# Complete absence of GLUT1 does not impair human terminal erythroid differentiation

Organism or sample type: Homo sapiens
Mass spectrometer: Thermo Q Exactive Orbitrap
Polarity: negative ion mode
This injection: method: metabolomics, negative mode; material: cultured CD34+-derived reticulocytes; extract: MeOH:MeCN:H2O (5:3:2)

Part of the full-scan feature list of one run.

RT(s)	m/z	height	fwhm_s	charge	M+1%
150	111.007	5.8e3	4	-	-
150	528.309	5.9e4	3	1	36
150	913.581	3.8e4	8	1	55
150	327.254	1.1e4	5	-	-
150	157.049	1.0e4	22	-	-
150	311.295	8.5e3	2	-	-
150	238.094	6.6e3	14	-	-
150	339.235	5.9e3	5	-	-
150	496.972	5.9e3	2	-	-
150	461.348	9.4e3	7	-	-
150	313.165	6.2e3	4	-	-
150	367.244	4.6e3	3	-	-
151	466.310	6.3e3	2	-	-
151	525.310	5.9e3	10	-	-
151	361.263	2.7e4	2	-	-
151	325.286	2.5e4	2	-	-
151	294.135	1.1e4	2	-	-
151	313.238	8.1e3	7	-	-
151	118.028	6.9e3	3	-	-
152	556.304	1.6e4	3	-	-
152	388.282	1.4e4	2	-	-
152	97.064	7.6e3	7	-	-
152	285.243	7.6e3	3	-	-
152	187.133	7.2e3	6	-	-
152	255.196	7.1e3	7	-	-
152	138.889	2.3e4	6	-	-
152	150.001	9.9e3	21	-	-
152	452.278	8.1e3	4	-	-
152	150.888	8.0e3	2	-	-
152	229.144	6.8e3	4	-	-
153	136.897	1.9e4	9	-	-
153	219.102	8.4e3	2	-	-
153	472.258	6.8e3	3	-	-
153	259.118	5.3e3	3	-	-
153	464.278	2.8e4	4	1	29
153	786.531	1.9e4	16	-	-
153	846.622	1.4e4	15	-	-
153	221.081	6.9e3	7	-	-
153	135.049	6.5e3	8	-	-
153	536.299	4.4e3	2	-	-
154	579.357	5.7e4	38	-	-
154	868.607	1.5e4	20	-	-
154	145.049	9.7e3	11	-	-
154	713.490	9.7e3	7	-	-
154	725.532	9.3e3	15	-	-
154	787.672	6.3e3	6	-	-
154	816.577	5.7e4	27	1	46
154	399.323	3.6e4	2	-	-
154	819.551	1.7e4	16	-	-
154	698.513	1.3e4	9	-	-
154	241.108	7.9e3	7	-	-
154	726.544	7.4e3	6	-	-
154	548.425	7.2e3	6	-	-
155	804.576	6.1e4	36	1	48
155	306.135	4.2e4	2	-	-
155	797.533	2.7e4	4	1	66
155	247.170	1.5e4	2	-	-
155	804.613	1.3e4	8	1	57
155	671.447	1.2e4	5	-	-
155	764.555	1.1e4	11	-	-
155	217.853	5.5e3	3	-	-
155	478.294	2.1e4	4	-	-
155	341.270	1.8e4	2	-	-
155	161.934	6.3e3	12	-	-
155	393.300	1.6e4	2	-	-
155	231.087	9.2e3	9	-	-
155	159.941	7.2e3	3	-	-
155	199.097	7.1e3	17	-	-
155	315.181	5.9e3	6	-	-
155	109.039	5.2e3	4	-	-
155	159.047	5.1e3	3	-	-
155	833.610	4.8e3	2	-	-
156	818.591	5.3e4	31	1	48
156	461.116	2.6e4	4	1	48
156	583.513	1.6e4	4	-	-
156	855.594	9.4e3	17	-	-
156	733.551	8.6e3	14	-	-
156	159.029	7.8e3	42	-	-
156	593.392	6.3e3	6	-	-
156	155.107	5.6e3	3	-	-
156	803.564	2.7e4	19	-	-
156	724.528	1.7e4	27	-	-
156	790.595	1.3e4	15	-	-
156	419.301	1.3e4	4	-	-
156	824.545	1.2e4	15	-	-
156	869.610	1.1e4	14	-	-
156	816.533	8.1e3	4	-	-
156	789.613	7.9e3	15	-	-
156	369.301	7.4e3	2	-	-
156	847.627	6.9e3	4	-	-
156	844.604	6.8e3	10	-	-
156	830.588	6.5e3	9	-	-
157	433.317	1.2e4	2	-	-
157	688.492	1.2e4	14	-	-
157	161.044	6.8e3	6	-	-
157	301.217	3.5e4	3	-	-
157	243.123	5.5e3	8	-	-
157	570.344	2.5e4	2	-	-
157	341.197	2.3e4	3	-	-
157	457.317	1.2e4	2	-	-
157	795.549	1.1e4	22	-	-
157	431.212	7.7e3	3	-	-
157	102.018	7.4e3	5	-	-
157	387.203	7.0e3	2	-	-
157	170.045	5.2e3	2	-	-
158	543.325	4.1e4	2	-	-
158	434.318	2.8e4	2	-	-
158	231.175	1.5e4	2	-	-
158	910.454	6.7e3	9	-	-
159	550.315	2.3e4	5	1	33
159	733.375	1.0e4	2	-	-
159	289.087	6.5e3	15	-	-
159	581.140	7.0e4	2	1	47
159	298.046	2.4e4	3	-	-
159	609.528	4.0e4	2	1	49
159	74.989	4.0e4	2	-	-
159	299.044	2.3e4	3	-	-
159	721.503	1.6e4	3	-	-
159	92.020	1.4e4	3	-	-
159	93.017	1.0e4	2	-	-
159	775.597	7.9e3	14	-	-
159	427.218	7.7e3	4	-	-
159	378.304	6.2e3	3	-	-
159	168.998	4.5e3	5	-	-
160	111.007	5.2e3	4	-	-
160	711.447	3.0e4	3	1	48
160	828.575	2.7e4	22	-	-
160	700.528	9.7e3	18	-	-
160	257.139	7.3e3	5	-	-
160	392.291	7.0e3	4	-	-
160	569.329	4.9e3	4	-	-
160	153.091	4.3e3	4	-	-
161	571.512	2.9e4	2	1	40
161	515.214	1.3e4	2	-	-
161	725.996	1.2e4	19	-	-
161	221.081	7.0e3	6	-	-
161	576.330	6.7e3	4	-	-
161	170.045	6.7e3	5	-	-
161	183.102	5.1e3	5	-	-
161	109.039	6.8e3	18	-	-
162	699.390	4.6e4	2	1	47
162	685.374	3.9e4	2	1	39
162	299.259	3.2e4	3	-	-
162	675.346	1.7e4	2	-	-
162	337.311	1.4e4	3	-	-
162	744.553	1.2e4	30	-	-
162	161.099	7.5e3	8	-	-
162	207.138	6.8e3	4	-	-
162	243.123	6.6e3	6	-	-
163	809.517	1.4e4	28	-	-
163	160.934	4.5e4	42	-	-
163	773.534	4.0e4	5	1	65
163	478.294	3.0e4	6	-	-
163	864.575	1.4e4	12	-	-
163	843.594	1.3e4	21	-	-
163	850.560	1.2e4	14	-	-
163	765.561	9.5e3	13	-	-
163	671.950	8.1e3	9	-	-
163	726.543	7.8e3	4	-	-
163	763.587	7.6e3	11	-	-
163	279.187	6.7e3	3	-	-
163	866.586	6.5e3	6	-	-
163	487.419	6.3e3	8	-	-
163	221.066	5.6e3	5	-	-
163	139.014	5.1e3	3	-	-
164	571.512	6.2e4	2	1	38
164	91.020	5.3e4	3	-	-
164	583.381	3.8e4	8	1	22
164	737.536	2.8e4	17	-	-
164	475.390	2.2e4	6	-	-
164	789.525	1.9e4	12	-	-
164	330.292	1.8e4	14	-	-
164	690.581	1.7e4	28	-	-
164	768.550	1.6e4	14	-	-
164	736.492	1.6e4	14	1	39
164	508.340	1.5e4	7	-	-
164	829.578	1.4e4	19	-	-
164	820.552	1.2e4	17	-	-
164	820.598	1.0e4	16	-	-
164	663.488	9.1e3	10	-	-
164	822.572	8.9e3	22	-	-
164	736.528	8.9e3	21	-	-
164	548.425	7.7e3	9	-	-
164	313.165	7.6e3	6	-	-
164	187.060	6.8e3	5	-	-
164	581.357	6.6e3	3	-	-
164	807.587	6.6e3	4	-	-
164	799.549	6.4e3	2	-	-
164	590.339	6.4e3	7	-	-
164	367.243	5.5e3	3	-	-
164	163.060	5.4e3	4	-	-
164	393.301	2.3e4	2	-	-
164	125.023	1.6e4	3	-	-
165	805.616	5.4e3	3	-	-
165	437.327	2.3e4	3	-	-
165	763.511	7.5e4	12	-	-
165	569.365	2.9e4	8	-	-
165	713.491	9.4e3	13	-	-
165	216.054	6.3e3	10	-	-
166	327.254	9.9e3	3	-	-
166	72.991	8.7e3	24	-	-
166	255.196	8.4e3	13	-	-
166	415.306	6.0e3	3	-	-
166	227.165	5.9e3	5	-	-
166	558.333	4.7e4	8	-	-
166	585.352	2.4e4	8	1	34
166	746.513	2.3e4	14	-	-
166	560.330	1.8e4	8	-	-
166	704.598	1.8e4	17	-	-
166	578.346	1.3e4	3	-	-
166	561.437	1.1e4	10	-	-
166	381.338	1.0e4	3	-	-
166	845.566	9.8e3	18	-	-
166	738.539	9.4e3	5	-	-
166	613.560	7.8e3	3	-	-
166	315.145	6.1e3	5	-	-
166	307.077	5.8e3	5	-	-
166	172.957	5.6e3	3	-	-
166	814.551	5.5e3	5	-	-
167	570.368	9.5e3	7	-	-
167	135.049	7.7e3	14	-	-
167	800.552	7.5e3	6	-	-
167	125.899	6.5e3	6	-	-
167	127.075	6.5e3	18	-	-
167	487.419	5.6e3	6	-	-
167	150.001	1.1e4	30	-	-
167	865.579	9.8e3	14	-	-
168	407.316	3.0e4	2	1	26
168	183.102	5.8e3	8	-	-
168	211.127	4.9e3	3	-	-
168	530.325	2.8e4	4	1	43
168	475.382	2.8e4	19	-	-
168	405.264	2.4e4	2	-	-
168	799.550	2.0e4	4	-	-
168	547.421	1.8e4	20	-	-
168	392.320	1.5e4	8	-	-
168	559.336	1.4e4	9	-	-
168	135.044	1.1e4	44	-	-
168	677.449	9.3e3	9	-	-
168	539.326	8.4e3	18	-	-
168	531.373	8.0e3	5	-	-
168	164.034	7.2e3	3	-	-
168	593.392	7.1e3	6	-	-
168	136.039	7.0e3	12	-	-
168	170.045	6.0e3	2	-	-
168	147.027	5.4e3	5	-	-
168	162.913	5.2e3	3	-	-
169	788.522	3.6e4	14	-	-
169	136.897	1.4e4	4	-	-
169	168.029	8.6e3	26	-	-
169	271.119	8.0e3	15	-	-
169	549.383	7.3e3	7	-	-
169	99.007	7.0e3	7	-	-
169	112.039	6.4e3	9	-	-
169	393.312	8.2e3	18	-	-
169	254.220	8.1e3	8	-	-
169	219.102	8.0e3	7	-	-
169	365.088	7.4e3	5	-	-
169	227.128	6.6e3	7	-	-
170	431.218	1.1e4	8	-	-
170	100.924	5.8e3	5	-	-
170	421.296	6.2e4	2	-	-
170	351.233	3.8e4	2	-	-
170	221.154	8.0e3	2	-	-
170	446.170	6.5e3	4	-	-
171	355.285	2.5e4	2	-	-
171	596.121	4.9e3	4	-	-
171	481.332	2.6e4	2	-	-
171	436.283	1.7e4	6	-	-
171	363.327	1.4e4	3	-	-
171	225.149	9.5e3	5	-	-
171	677.449	7.5e3	3	-	-
171	403.288	5.4e3	3	-	-
172	341.270	2.3e4	2	-	-
172	461.349	8.3e3	12	-	-
172	154.964	5.9e3	7	-	-
172	597.368	6.2e3	3	-	-
173	441.263	2.3e4	7	-	-
173	399.323	2.0e4	3	-	-
173	416.313	1.6e4	2	-	-
173	221.066	8.7e3	8	-	-
173	118.003	5.2e3	3	-	-
173	485.272	7.4e4	3	1	44
173	614.358	5.3e4	9	-	-
173	413.338	2.9e4	3	1	20
173	513.357	1.1e4	5	-	-
173	611.329	8.5e3	12	-	-
173	756.528	8.2e3	5	-	-
173	221.081	7.2e3	2	-	-
173	259.118	6.1e3	4	-	-
173	255.087	6.1e3	5	-	-
173	241.181	5.4e3	3	-	-
173	207.138	5.3e3	4	-	-
173	219.087	5.2e3	4	-	-
173	353.317	5.0e3	2	-	-
174	99.924	6.0e4	9	-	-
174	306.201	2.4e4	9	-	-
174	191.107	2.0e4	17	-	-
174	397.254	1.5e4	5	-	-
174	571.326	9.7e3	3	-	-
174	124.039	7.9e3	8	-	-
174	167.019	7.7e3	8	-	-
174	591.337	7.5e3	4	-	-
174	223.798	8.2e3	4	-	-
174	150.988	7.0e3	4	-	-
174	596.347	6.7e3	4	-	-
175	189.058	7.1e3	4	-	-
175	195.138	5.0e3	3	-	-
175	187.097	5.5e4	5	-	-
175	138.889	5.2e4	2	-	-
175	150.888	3.3e4	2	-	-
175	118.898	3.1e4	2	-	-
175	248.973	2.5e4	48	-	-
175	462.299	2.4e4	9	-	-
175	194.905	2.2e4	7	-	-
175	682.591	2.1e4	3	-	-
175	821.647	2.0e4	2	1	52
175	515.281	1.6e4	2	-	-
175	755.526	1.6e4	5	-	-
175	120.895	1.3e4	3	-	-
175	149.993	1.3e4	8	-	-
175	731.436	1.2e4	4	-	-
175	443.259	1.0e4	6	-	-
175	125.096	1.0e4	4	-	-
175	257.103	7.8e3	12	-	-
175	190.014	6.6e3	7	-	-
175	442.265	6.3e3	2	-	-
175	86.023	5.8e3	2	-	-
175	163.039	5.8e3	6	-	-
176	615.360	2.5e4	9	-	-
176	427.218	1.7e4	3	-	-
176	199.006	1.6e4	5	-	-
176	241.108	1.2e4	23	-	-
176	797.553	1.2e4	6	-	-
176	404.328	1.1e4	7	-	-
176	236.096	1.0e4	18	-	-
176	118.028	9.6e3	25	-	-
176	411.169	8.0e3	4	-	-
176	152.001	7.8e3	5	-	-
176	141.091	7.0e3	9	-	-
176	139.998	6.8e3	5	-	-
176	140.034	6.3e3	4	-	-
176	227.164	6.2e3	5	-	-
176	351.220	6.5e4	2	-	-
176	337.236	3.3e4	2	-	-
176	729.625	3.2e4	2	1	69
176	301.238	2.8e4	2	-	-
176	561.437	2.3e4	3	-	-
176	323.220	1.5e4	3	-	-
176	229.144	9.6e3	6	-	-
176	613.559	8.8e3	3	-	-
176	111.007	7.2e3	9	-	-
176	299.149	6.8e3	5	-	-
176	287.114	6.3e3	6	-	-
176	110.023	6.3e3	2	-	-
176	141.018	5.4e3	5	-	-
177	495.317	1.1e4	2	-	-
177	68.013	6.0e3	8	-	-
177	331.264	3.6e4	2	1	22
177	392.320	1.3e4	30	-	-
177	166.013	8.9e3	24	-	-
177	207.105	8.6e3	8	-	-
177	225.061	5.7e3	2	-	-
178	118.925	7.5e4	20	-	-
178	413.338	1.2e4	2	-	-
178	403.309	1.2e4	2	-	-
178	103.038	8.1e3	13	-	-
178	141.922	7.5e3	10	-	-
178	213.076	7.1e3	9	-	-
178	215.128	6.6e3	5	-	-
178	138.859	5.6e3	3	-	-
178	217.107	5.2e3	3	-	-
178	139.014	1.0e4	19	-	-
178	161.044	8.4e3	9	-	-
178	790.596	6.6e3	2	-	-
178	98.970	6.3e3	4	-	-
178	273.098	5.7e3	6	-	-
178	315.145	5.7e3	5	-	-
178	840.534	5.0e3	2	-	-
179	611.544	5.1e4	2	1	42
179	240.064	6.8e3	9	-	-
179	172.141	6.1e3	6	-	-
179	677.449	6.0e3	3	-	-
179	207.138	5.8e3	4	-	-
179	182.988	5.7e3	4	-	-
179	161.099	9.6e3	16	-	-
179	221.066	9.5e3	9	-	-
179	267.143	1.2e4	8	-	-
179	527.410	8.9e3	3	-	-
179	559.338	7.0e3	4	-	-
179	445.239	6.7e3	2	-	-
179	187.133	6.3e3	3	-	-
180	197.013	9.1e3	31	-	-
180	135.049	9.0e3	4	-	-
180	99.007	7.3e3	6	-	-
180	259.118	6.5e3	5	-	-
180	130.050	6.1e3	4	-	-
180	167.070	5.4e3	2	-	-
180	461.348	1.3e4	3	-	-
180	125.899	1.1e4	9	-	-
